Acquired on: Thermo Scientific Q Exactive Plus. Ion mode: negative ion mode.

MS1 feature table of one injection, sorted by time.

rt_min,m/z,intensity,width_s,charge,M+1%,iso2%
10.67,379.213,5.8e5,3,1,22,-
10.67,501.214,2.5e5,4,1,29,-
10.67,443.211,1.2e5,4,1,22,-
10.67,345.228,9.0e4,12,1,18,-
10.67,570.344,4.4e5,3,1,38,8
10.67,407.280,4.2e5,3,1,30,-
10.67,453.286,3.1e5,3,1,27,-
10.67,485.185,1.6e5,4,1,23,-
10.67,393.265,1.6e5,3,1,22,-
10.69,146.966,6.3e5,11,-,-,-
10.69,430.227,9.7e4,3,-,-,-
10.69,337.033,9.5e4,4,1,20,-
10.70,482.230,1.6e5,7,-,-,-
10.70,257.166,1.2e5,4,1,19,-
10.70,599.252,1.2e5,3,1,37,-
10.70,529.284,1.1e5,6,1,30,-
10.70,395.164,9.7e4,4,-,-,-
10.71,215.129,5.0e5,4,1,11,-
10.72,513.344,2.3e5,4,1,31,-
10.73,357.087,1.3e5,3,1,16,-
10.75,441.203,8.3e5,3,1,26,-
10.75,395.197,5.9e5,3,1,25,-
10.75,223.098,1.2e5,4,1,14,-
10.75,404.125,2.9e5,4,1,22,-
10.75,427.180,2.2e5,4,1,24,-
10.75,403.234,9.3e4,5,1,20,-
10.76,607.314,5.5e5,5,1,40,8
10.77,325.166,1.0e5,9,1,22,-
10.79,499.328,2.5e5,3,1,28,-
10.79,491.263,1.8e5,3,1,28,-
10.79,486.271,1.8e5,3,1,24,-
10.79,508.291,1.2e5,3,1,35,-
10.80,483.333,8.4e5,3,1,31,6
10.80,359.208,1.1e5,6,-,-,-
10.81,367.159,4.7e5,4,1,20,4
10.81,387.239,1.4e5,7,-,-,-
10.81,357.135,1.2e5,4,1,20,-
10.81,391.180,1.2e5,6,1,18,-
10.81,430.227,8.9e4,4,-,-,-
10.83,357.192,2.5e5,4,1,21,-
10.83,411.185,1.4e5,4,1,24,-
10.84,257.166,1.5e5,3,1,15,-
10.84,395.164,1.3e5,3,1,22,-
10.84,432.243,1.2e5,3,1,26,-
10.84,301.156,9.3e4,3,1,19,-
10.85,353.234,6.5e5,3,1,21,3
10.85,467.211,4.9e5,5,1,27,3
10.85,285.041,3.5e5,4,1,15,-
10.85,493.224,1.8e5,4,1,27,-
10.85,367.213,1.3e5,4,1,21,-
10.86,383.208,4.0e5,7,1,23,-
10.87,499.328,2.9e5,3,1,28,-
10.87,214.880,1.4e5,93,-,-,-
10.87,379.213,1.1e5,4,1,22,-
10.87,371.208,9.9e4,7,1,20,-
10.87,315.182,3.7e5,3,1,19,4
10.88,311.094,1.6e5,3,1,14,-
10.89,248.098,6.6e5,3,1,11,5
10.89,272.130,3.9e5,8,1,18,-
10.89,450.298,1.0e5,3,1,27,-
10.90,129.976,9.6e4,93,-,-,-
10.90,601.267,1.2e5,4,1,35,-
10.91,527.269,2.1e5,6,1,29,-
10.91,603.283,1.1e5,4,1,35,-
10.92,481.317,2.2e5,3,1,28,-
10.92,101.981,1.6e5,40,-,-,-
10.92,415.216,1.1e5,6,1,25,-
10.93,146.966,5.6e5,4,-,-,-
10.95,511.286,6.6e5,3,1,29,-
10.95,423.275,5.3e5,3,1,27,4
10.95,357.192,2.5e5,4,1,18,-
10.95,315.135,1.6e5,3,-,-,-
10.95,345.228,9.1e5,4,1,19,2
10.95,587.288,8.1e5,3,1,37,-
10.95,499.328,1.5e5,3,1,31,-
10.95,327.218,1.1e5,6,1,19,-
10.95,537.356,1.0e5,3,1,31,20
10.96,465.196,9.1e4,4,1,24,-
10.97,485.222,2.7e5,4,1,30,-
10.97,227.129,1.7e5,5,1,11,-
10.97,401.088,9.1e4,4,-,-,-
10.99,299.056,3.5e5,4,1,17,-
10.99,517.284,1.5e5,4,1,28,-
10.99,513.344,1.3e5,4,1,36,-
11.00,487.285,1.7e5,3,1,37,-
11.01,531.300,1.1e5,5,-,-,-
11.01,537.214,1.1e5,4,1,27,-
11.01,325.166,9.0e4,4,1,20,-
11.02,391.249,4.6e5,3,1,23,3
11.02,553.321,4.6e5,4,1,36,5
11.02,515.268,1.0e5,4,1,28,-
11.03,373.169,3.1e5,7,1,19,5
11.05,403.270,8.9e5,14,1,22,3
11.05,301.072,1.1e5,4,-,-,-
11.06,360.109,7.3e5,5,1,20,3
11.06,483.333,3.7e5,3,1,29,6
11.06,382.130,3.6e5,4,1,22,-
11.06,343.119,1.6e5,4,1,20,-
11.06,333.090,9.8e4,6,1,20,33
11.07,283.119,5.7e5,5,1,15,-
11.07,423.275,4.7e5,4,1,28,-
11.07,469.280,8.5e5,3,-,-,-
11.07,315.135,1.5e5,3,-,-,-
11.07,603.283,1.3e5,9,1,37,-
11.07,430.227,9.8e4,4,-,-,-
11.07,555.336,9.4e4,3,1,32,-
11.08,589.293,9.4e4,7,-,-,-
11.09,242.176,5.4e5,4,1,20,-
11.09,464.182,2.8e5,3,-,-,-
11.09,599.343,1.8e5,4,-,-,-
11.09,605.299,1.5e5,8,1,44,-
11.09,391.180,1.3e5,11,-,-,-
11.09,414.232,1.1e5,2,-,-,-
11.09,556.281,1.1e5,4,-,-,-
11.09,831.586,9.6e4,3,-,-,-
11.11,329.067,6.9e5,3,1,19,-
11.11,90.733,6.4e5,3,-,-,-
11.11,431.265,5.6e5,4,1,20,-
11.11,553.338,4.7e5,4,1,40,-
11.11,90.620,4.3e5,3,-,-,-
11.11,466.265,2.4e5,4,-,-,-
11.11,90.731,2.3e5,3,-,-,-
11.11,579.328,2.2e5,3,-,-,-
11.11,97.439,2.0e5,3,-,-,-
11.11,113.323,1.9e5,4,-,-,-
11.11,497.348,1.9e5,4,1,22,-
11.11,371.208,1.8e5,7,-,-,-
11.11,552.202,1.7e5,4,-,-,-
11.11,851.594,1.6e5,3,1,64,-
11.11,101.821,1.5e5,4,-,-,-
11.11,497.312,1.5e5,5,1,31,-
11.11,191.035,1.5e5,4,-,-,-
11.11,877.564,1.4e5,4,1,43,28
11.11,395.207,1.1e5,6,-,-,-
11.11,479.301,8.8e4,7,-,-,-
11.12,507.205,2.6e5,4,1,24,-
11.12,468.259,2.5e5,3,1,17,-
11.12,84.009,2.1e5,5,-,-,-
11.12,427.234,1.8e5,9,1,22,-
11.12,84.008,1.7e5,4,-,-,-
11.12,521.273,1.5e5,3,-,-,-
11.12,97.440,1.4e5,6,-,-,-
11.12,345.062,1.3e5,4,-,-,-
11.12,505.258,1.3e5,4,-,-,-
11.12,869.536,1.3e5,4,1,74,-
11.12,465.237,1.3e5,4,-,-,-
11.12,868.528,1.1e5,3,-,-,-
11.12,490.281,1.1e5,4,1,48,-
11.12,415.234,1.0e5,5,-,-,-
11.12,332.154,1.0e5,3,-,-,-
11.12,425.218,9.5e4,9,-,-,-
11.13,445.114,7.6e5,3,1,24,-
11.13,553.210,1.5e5,5,-,-,-
11.13,465.321,1.4e5,4,-,-,-
11.13,529.284,1.3e5,8,1,24,-
11.14,514.278,2.1e5,5,1,41,-
11.14,91.004,2.0e5,376,-,-,-
11.14,543.255,1.0e5,7,-,-,-
11.17,375.185,8.2e5,6,1,19,4
11.17,331.249,5.5e5,3,1,23,-
11.17,513.289,2.8e5,13,-,-,-
11.17,540.337,1.6e5,3,1,36,-
11.17,365.161,9.1e4,6,-,-,-
11.18,341.103,3.8e5,3,1,20,-
11.19,535.146,5.0e5,3,1,31,6
11.19,358.203,3.2e5,4,1,34,-
11.20,371.244,1.3e5,10,-,-,-
11.20,439.234,9.0e4,54,-,-,-
11.20,555.225,3.9e5,3,1,26,-
11.20,423.275,3.7e5,3,1,28,-
11.20,348.218,2.9e5,4,1,19,-
11.20,551.305,2.7e5,4,1,29,-
11.20,499.328,2.3e5,3,1,37,-
11.20,895.577,1.5e5,3,1,40,-
11.20,572.215,1.3e5,3,1,33,-
11.20,417.286,9.8e4,3,-,-,-
11.22,485.222,1.3e5,4,-,-,-
11.24,466.198,6.6e5,4,1,21,-
11.24,414.232,1.1e5,3,-,-,-
11.26,799.463,6.1e5,5,1,50,14
11.26,538.322,1.9e5,3,1,53,-
11.26,601.267,1.4e5,3,1,40,-
11.26,490.263,9.1e4,3,-,-,-
11.26,481.317,2.6e5,3,1,30,-
11.26,379.044,2.4e5,3,1,20,-
11.26,603.283,1.9e5,4,1,36,-
11.26,336.160,1.9e5,4,2,38,-
11.26,495.333,1.0e5,3,1,28,-
11.27,576.402,4.0e5,3,1,33,-
11.27,537.307,1.3e5,4,-,-,-
11.27,402.196,8.8e4,3,-,-,-
11.29,553.321,2.0e5,3,1,29,-
11.29,473.252,1.5e5,3,1,31,-
11.29,506.349,1.2e5,3,1,29,-
11.31,475.268,2.6e5,4,1,30,-
11.31,495.297,2.4e5,3,1,29,-
11.31,392.229,2.0e5,3,-,-,-
11.31,470.275,1.9e5,3,1,21,-
11.31,492.297,1.7e5,3,-,-,-
11.31,286.145,1.7e5,3,1,29,-
11.31,282.114,1.1e5,3,1,24,-
11.31,553.339,1.0e5,4,-,-,-
11.32,227.129,1.2e5,4,-,-,-
11.33,621.293,1.4e5,3,1,35,-
11.33,498.352,1.2e5,3,-,-,-
11.34,464.083,4.2e5,3,1,20,-
11.34,486.066,2.9e5,3,1,23,-
11.34,121.029,2.3e5,17,1,12,-
11.34,327.182,1.9e5,4,1,16,-
11.34,501.013,1.9e5,3,1,25,-
11.34,569.334,1.6e5,3,1,38,-
11.34,803.206,1.5e5,2,-,-,-
11.34,825.189,9.1e4,2,-,-,-
11.35,469.075,6.4e5,3,1,26,5
11.35,508.086,1.4e5,4,1,32,-
11.35,486.104,1.0e5,3,-,-,-
11.36,536.323,1.6e5,3,1,36,-
11.36,417.286,1.6e5,3,1,23,-
11.36,456.271,1.4e5,3,-,-,-
11.37,499.328,9.1e5,3,1,29,-
11.37,565.284,4.5e5,3,1,33,-
11.37,464.183,1.8e5,2,1,18,-
11.37,485.222,1.4e5,4,-,-,-
11.37,439.282,1.3e5,5,1,20,-
11.37,323.154,9.1e4,4,-,-,-
11.39,443.211,1.9e5,6,1,24,-
11.39,421.260,1.8e5,5,1,25,-
11.39,523.237,1.4e5,4,1,32,-
11.40,272.129,9.5e5,3,1,16,-
11.40,399.148,4.2e5,4,1,20,-
11.40,481.317,3.7e5,4,1,31,-
11.40,572.326,2.1e5,3,-,-,-
11.42,469.280,6.0e5,3,1,30,-
11.42,530.130,4.4e5,3,1,31,-
11.42,481.091,4.0e5,3,1,21,30
11.42,431.265,3.5e5,5,1,25,-
11.42,423.275,3.0e5,3,1,25,-
11.42,301.202,1.6e5,5,-,-,-
11.42,607.314,1.2e5,5,1,39,-
11.42,341.103,1.1e5,4,-,-,-
11.42,413.218,9.0e4,5,-,-,-
11.43,483.333,9.4e5,3,1,37,-
11.43,915.401,6.4e5,3,1,45,-
11.43,513.289,3.0e5,4,-,-,-
11.43,397.167,1.9e5,6,1,21,-
11.43,288.122,1.1e5,36,2,30,-
11.44,445.114,8.3e5,3,1,27,-
11.44,471.239,4.0e5,4,-,-,-
11.44,497.349,4.0e5,5,-,-,-
11.44,343.213,2.9e5,8,1,20,-
11.44,491.209,1.9e5,4,1,24,-
11.44,397.223,1.8e5,27,-,-,-
11.44,568.331,1.5e5,3,-,-,-
11.44,259.101,9.9e4,3,-,-,-
11.46,360.218,4.0e5,3,1,27,-
11.46,414.232,1.9e5,2,-,-,-
11.46,508.328,1.2e5,2,-,-,-
11.46,257.082,2.7e5,3,1,15,-
11.46,401.218,1.0e5,5,-,-,-
11.46,555.313,8.8e4,3,-,-,-
11.47,339.181,3.0e5,7,1,20,-
11.47,566.316,2.6e5,3,1,35,-
11.47,329.197,2.1e5,3,1,18,-
11.47,619.266,1.3e5,3,1,40,-
11.48,327.145,1.3e5,3,-,-,-
11.48,359.161,9.6e4,3,-,-,-
11.48,416.248,9.2e4,3,-,-,-
11.49,467.265,1.6e5,4,1,32,-
11.49,425.255,1.4e5,73,-,-,-
11.50,255.067,6.8e5,3,1,16,-
11.50,358.166,8.9e4,3,-,-,-
11.51,483.206,2.8e5,3,1,30,-
11.51,429.250,2.6e5,10,1,26,-
11.51,284.129,2.4e5,3,-,-,-
11.51,569.333,1.8e5,3,1,34,-
11.51,527.323,1.7e5,59,-,-,-
11.51,552.136,9.7e4,3,1,29,-
11.51,417.286,9.4e4,5,1,21,-
11.52,489.140,4.5e5,3,1,24,-
11.52,440.276,2.1e5,3,-,-,-
11.52,414.232,2.0e5,3,-,-,-
11.52,538.259,9.5e4,2,-,-,-
11.52,417.250,8.9e4,9,-,-,-
11.53,300.161,2.5e5,5,-,-,-
11.53,572.326,1.3e5,3,1,33,-
11.54,423.287,5.5e5,3,1,26,-
11.54,497.312,2.4e5,3,1,33,-
11.54,325.202,1.8e5,5,1,20,-
11.54,447.311,1.0e5,3,-,-,-
11.55,513.343,8.1e5,3,1,28,6
11.55,425.200,4.3e5,3,1,23,-
11.55,361.141,3.3e5,3,1,22,-
11.55,383.161,2.5e5,3,1,23,-
11.55,472.209,1.8e5,3,1,26,-
11.55,366.132,1.6e5,3,-,-,-
11.55,498.352,1.4e5,3,-,-,-
11.55,621.294,1.3e5,3,-,-,-
11.55,464.301,1.1e5,3,-,-,-
11.56,480.309,1.8e5,3,-,-,-
11.56,448.306,1.7e5,3,1,33,-
11.56,427.318,1.5e5,2,-,-,-
11.56,551.269,1.1e5,3,-,-,-
11.56,359.161,1.1e5,2,-,-,-
11.56,371.292,1.1e5,2,-,-,-
11.56,297.127,1.1e5,18,-,-,-
11.58,324.218,4.0e5,3,1,19,-
11.58,459.093,3.9e5,3,1,24,-
11.58,537.214,1.8e5,3,1,28,-
11.58,539.305,1.6e5,3,1,26,-
11.58,599.251,1.5e5,3,1,33,-
11.58,301.120,8.7e4,3,-,-,-
11.58,533.166,3.8e5,3,1,27,-
11.58,287.223,2.9e5,4,1,20,-
11.58,503.120,2.5e5,3,1,29,-
11.58,596.162,9.2e4,3,-,-,-
11.59,511.273,3.1e5,5,1,25,7
11.59,405.265,1.9e5,8,1,32,-
11.59,495.333,1.7e5,6,-,-,-
11.59,357.228,1.2e5,12,1,25,-
11.59,619.385,9.0e4,2,-,-,-
11.60,551.305,6.2e5,3,1,28,-
11.60,263.129,2.5e5,4,-,-,-
11.62,229.145,3.2e5,3,-,-,-
11.62,465.322,1.8e5,3,-,-,-
11.62,549.125,1.2e5,3,-,-,-
11.62,497.348,6.1e5,4,1,29,-
11.62,575.276,2.5e5,3,1,36,-
11.64,431.265,5.8e5,3,1,23,-
11.64,577.193,2.7e5,3,1,30,-
11.64,318.117,2.7e5,3,-,-,-
11.64,427.216,3.9e5,3,1,29,-
11.64,475.268,3.6e5,3,1,29,-
11.64,497.294,2.2e5,6,1,25,-
11.64,492.296,1.9e5,3,-,-,-
11.64,815.592,1.5e5,2,1,48,-
11.64,470.274,1.4e5,3,-,-,-
11.64,553.211,9.9e4,3,1,33,-
11.65,300.161,8.5e5,3,1,19,-
11.65,515.304,2.9e5,11,1,28,-
11.65,492.333,1.6e5,3,-,-,-
11.65,599.251,1.6e5,3,1,38,-
11.65,442.280,1.5e5,4,1,27,-
11.65,399.239,1.4e5,35,1,27,-
11.65,346.166,1.1e5,2,-,-,-
11.66,513.289,8.7e5,4,1,30,7
11.66,624.339,3.5e5,3,1,41,8
11.66,621.218,2.5e5,4,-,-,-
11.66,547.146,2.5e5,3,1,25,-
11.66,487.237,1.3e5,3,-,-,-
11.66,262.145,9.1e4,2,-,-,-
11.67,513.343,8.8e5,5,1,30,-
11.67,515.229,7.9e5,3,1,31,-
11.67,267.066,6.3e5,3,1,18,-
11.67,307.119,1.7e5,4,-,-,-
11.67,415.235,1.5e5,10,1,13,-
11.67,342.146,1.3e5,4,-,-,-
11.67,637.177,9.4e4,4,1,36,-
11.67,493.224,9.3e4,7,-,-,-
11.69,589.303,7.5e5,3,1,35,-
11.69,423.275,4.5e5,4,1,29,-
11.69,371.244,3.7e5,11,1,24,-
11.69,214.880,2.6e5,29,-,-,-
11.69,465.322,2.2e5,4,1,34,-
11.69,503.232,1.3e5,4,-,-,-
11.69,527.305,9.2e4,4,-,-,-
11.70,385.223,3.3e5,20,1,19,-
11.70,665.245,2.2e5,3,-,-,-
11.70,591.172,1.9e5,4,1,32,-
11.70,414.232,1.9e5,4,-,-,-
11.70,520.364,1.9e5,3,-,-,-
11.70,593.359,1.7e5,2,-,-,-
11.70,571.208,1.6e5,4,1,31,-
11.70,384.219,1.3e5,5,-,-,-
11.70,552.308,1.3e5,4,-,-,-
11.71,711.250,9.4e5,3,1,39,-
11.71,411.239,8.8e5,9,1,22,-
11.71,393.182,1.9e5,3,-,-,-
11.71,312.161,1.5e5,2,1,23,-
11.71,681.204,8.9e4,5,-,-,-
11.72,485.222,3.2e5,4,1,26,-
11.72,709.271,1.9e5,2,1,38,-
11.72,540.275,1.2e5,3,-,-,-
11.73,755.299,7.2e5,3,1,39,12
11.73,497.349,5.3e5,4,1,30,-
11.73,635.198,2.0e5,4,1,33,-
11.73,529.284,1.6e5,6,1,29,-
11.73,557.351,1.1e5,3,-,-,-
11.73,445.281,9.1e4,8,1,26,-
11.74,399.221,3.0e5,3,-,-,-
11.74,753.319,1.5e5,3,-,-,-
11.76,799.326,6.1e5,3,1,47,-
11.76,302.176,4.4e5,5,1,19,-
11.76,463.307,3.6e5,3,1,28,-
11.76,525.253,1.9e5,5,1,29,-
11.76,797.347,1.3e5,3,-,-,-
11.76,221.082,1.0e5,4,-,-,-
11.77,565.284,6.9e5,3,1,30,-
11.77,495.333,6.7e5,3,1,28,-
11.77,843.378,6.7e5,3,1,43,-
11.77,342.174,6.0e5,3,-,-,-
